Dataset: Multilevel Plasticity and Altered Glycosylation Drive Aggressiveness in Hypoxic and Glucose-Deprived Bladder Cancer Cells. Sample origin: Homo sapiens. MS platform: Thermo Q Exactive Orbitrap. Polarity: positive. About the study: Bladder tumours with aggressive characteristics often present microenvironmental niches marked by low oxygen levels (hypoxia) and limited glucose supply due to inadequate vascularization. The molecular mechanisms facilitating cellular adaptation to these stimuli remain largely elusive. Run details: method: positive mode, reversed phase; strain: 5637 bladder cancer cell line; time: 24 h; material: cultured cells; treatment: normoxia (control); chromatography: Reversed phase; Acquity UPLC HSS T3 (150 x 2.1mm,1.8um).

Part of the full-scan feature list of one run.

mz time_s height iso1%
144.9821 612 2.3e6 -
654.3305 620 1.2e6 34
637.3039 620 7.0e5 -
282.2789 623 7.9e6 19
315.2527 632 2.3e6 21
332.2792 632 5.5e5 -
420.3316 634 3.5e6 24
270.2789 634 3.0e6 17
171.1379 634 8.7e5 10
135.9793 635 5.5e5 -
136.0163 635 4.6e5 -
176.1434 638 1.4e6 -
335.2214 638 7.1e5 22
354.3364 638 3.8e5 -
174.1278 639 7.5e6 13
282.2214 643 1.6e6 22
136.0165 643 4.8e5 -
89.0715 644 1.3e6 -
169.1699 644 7.6e5 11
150.0372 646 8.2e6 -
137.0247 646 5.2e6 -
136.0632 646 5.6e5 -
228.1957 647 6.0e6 14
226.1800 647 3.5e6 15
113.1077 647 1.6e6 -
209.1535 647 7.7e5 -
208.1695 647 7.1e5 -
548.4941 647 5.4e5 -
525.5062 647 5.0e5 -
198.1852 647 4.8e5 -
191.1430 647 4.6e5 -
173.1325 647 3.8e5 -
212.0198 648 6.5e5 -
663.4524 648 3.6e5 -
136.0164 651 4.6e5 -
192.0841 652 1.7e6 -
521.4746 655 5.6e5 -
228.1957 656 5.6e6 14
244.1906 656 2.3e6 15
136.0638 656 5.4e5 -
562.5095 656 4.6e5 -
146.9803 658 1.8e6 -
349.2371 658 3.9e5 23
546.4785 658 3.7e5 -
117.1025 659 4.6e6 6
136.0215 662 6.6e7 -
138.0172 662 2.3e6 -
535.4904 662 1.3e6 -
571.4899 662 1.1e6 -
173.1649 662 9.6e5 -
557.4742 662 8.6e5 -
533.4746 662 8.3e5 -
597.5055 662 8.0e5 -
585.5056 662 7.7e5 -
271.2743 662 7.0e5 -
151.0405 662 6.9e5 -
523.4904 662 6.7e5 39
560.4937 662 6.4e5 -
569.4742 662 6.3e5 -
550.5098 662 5.6e5 -
595.4898 662 5.0e5 47
574.5092 662 4.7e5 -
178.0684 663 1.7e6 11
164.0528 663 1.1e6 10
545.4746 663 9.2e5 -
136.0269 664 5.4e5 -
182.0092 668 1.0e6 -
137.0210 668 4.6e5 -
547.4903 670 1.4e6 -
135.9796 670 5.9e5 -
581.4741 670 3.7e5 -
136.0164 671 5.3e5 -
136.0641 674 5.2e5 -
136.0216 676 6.4e7 -
549.5061 676 1.4e6 -
537.5061 676 1.2e6 -
583.4899 676 7.0e5 -
124.0871 676 5.2e5 -
536.4941 676 5.1e5 -
572.4935 676 5.0e5 -
284.2946 678 7.2e6 19
559.4899 678 1.4e6 -
561.5057 678 1.2e6 -
363.2527 682 9.4e5 20
89.0715 683 1.3e6 -
573.5057 686 1.0e6 -
135.9794 686 5.2e5 -
538.5097 686 4.6e5 -
310.3102 687 8.4e5 20
427.3780 698 4.2e5 28
195.1227 710 4.5e5 11
135.9802 713 4.4e5 -
136.0122 717 4.4e5 -
135.9785 722 5.0e5 -
136.0136 722 4.9e5 -
136.0625 722 3.8e5 -
136.0162 725 5.6e5 -
136.0311 725 5.3e5 -
136.0638 737 5.3e5 -
536.1650 738 1.3e6 48
136.0164 740 4.5e5 -
538.1623 742 3.8e5 -
391.2835 757 4.0e7 27
149.0233 757 1.9e7 8
413.2657 757 2.8e6 28
121.0286 757 1.0e6 -
167.0338 757 8.4e5 -
429.2397 757 7.7e5 29
113.1328 757 6.9e5 -
71.0862 757 5.4e5 -
190.0498 757 5.3e5 -
136.0215 758 6.0e7 -
371.3153 762 1.5e6 24
136.0162 771 4.8e5 -
136.0649 772 4.3e5 -
338.3413 783 7.3e6 25
539.5221 787 4.7e5 -
136.0303 799 4.0e5 -
138.0773 802 2.4e6 -
136.0634 806 5.0e5 -
551.5220 810 5.1e5 -
563.5216 810 4.3e5 -
136.0172 815 4.9e5 -
135.9799 815 4.9e5 -
610.1828 824 6.1e5 55
136.0651 824 4.0e5 -
136.0162 831 4.9e5 -
782.5662 834 6.1e5 -
136.0165 847 4.3e5 -
808.5818 853 5.1e5 53
135.9806 857 3.7e5 -
136.0165 860 4.5e5 -
135.9789 878 5.1e5 -
136.0165 882 4.3e5 -
575.5217 891 3.7e5 -
706.5363 896 7.8e5 47
135.9789 900 4.5e5 -
136.0171 900 4.5e5 -
136.0650 903 4.0e5 -
732.5518 920 1.4e6 -
136.0163 920 4.9e5 -
733.5552 927 6.6e5 -
74.0971 928 1.5e6 -
139.0179 930 4.4e6 -
185.1147 930 5.0e5 -
151.0353 931 6.3e6 -
288.9217 931 5.4e6 4
220.9345 931 4.2e6 -
104.1074 931 3.6e6 -
356.9090 931 1.7e6 -
90.9772 931 1.6e6 -
418.8794 931 1.3e6 -
486.8669 931 8.0e5 -
334.9145 931 7.4e5 -
705.5884 931 7.1e5 47
304.8944 931 6.0e5 -
402.9019 931 6.0e5 -
303.8972 931 5.9e5 -
75.1005 931 5.3e5 -
261.1307 931 4.8e5 -
101.0714 931 4.5e5 -
307.9537 931 4.4e5 -
125.9864 932 2.0e7 3
167.0128 932 1.5e7 6
163.1229 932 4.5e6 10
255.9440 932 4.3e6 5
174.1853 932 3.1e6 11
118.1229 932 2.6e6 -
282.9049 932 2.3e6 -
173.0785 932 2.0e6 7
350.8922 932 1.8e6 -
296.9709 932 1.5e6 -
214.9175 932 1.3e6 -
152.9471 932 1.2e6 -
193.9737 932 1.1e6 -
323.9315 932 9.8e5 -
112.9787 932 9.5e5 -
385.9020 932 8.2e5 -
217.1046 932 8.1e5 -
412.8626 932 6.9e5 -
297.8803 932 6.7e5 -
365.8677 932 5.3e5 -
111.0669 932 5.3e5 -
480.8501 932 5.2e5 -
338.9067 932 5.1e5 -
266.9272 932 4.5e5 -
344.8751 932 3.8e5 -
130.1591 934 1.4e7 9
181.9882 934 4.3e6 5
153.9933 934 4.1e6 -
109.5220 934 3.5e6 -
270.9194 934 1.7e6 -
311.9459 934 9.7e5 -
312.9427 934 8.4e5 8
298.8772 934 6.6e5 -
184.9856 934 6.1e5 -
115.9642 934 5.8e5 -
366.8646 934 4.7e5 -
91.0281 934 4.6e5 -
141.9834 934 4.4e5 -
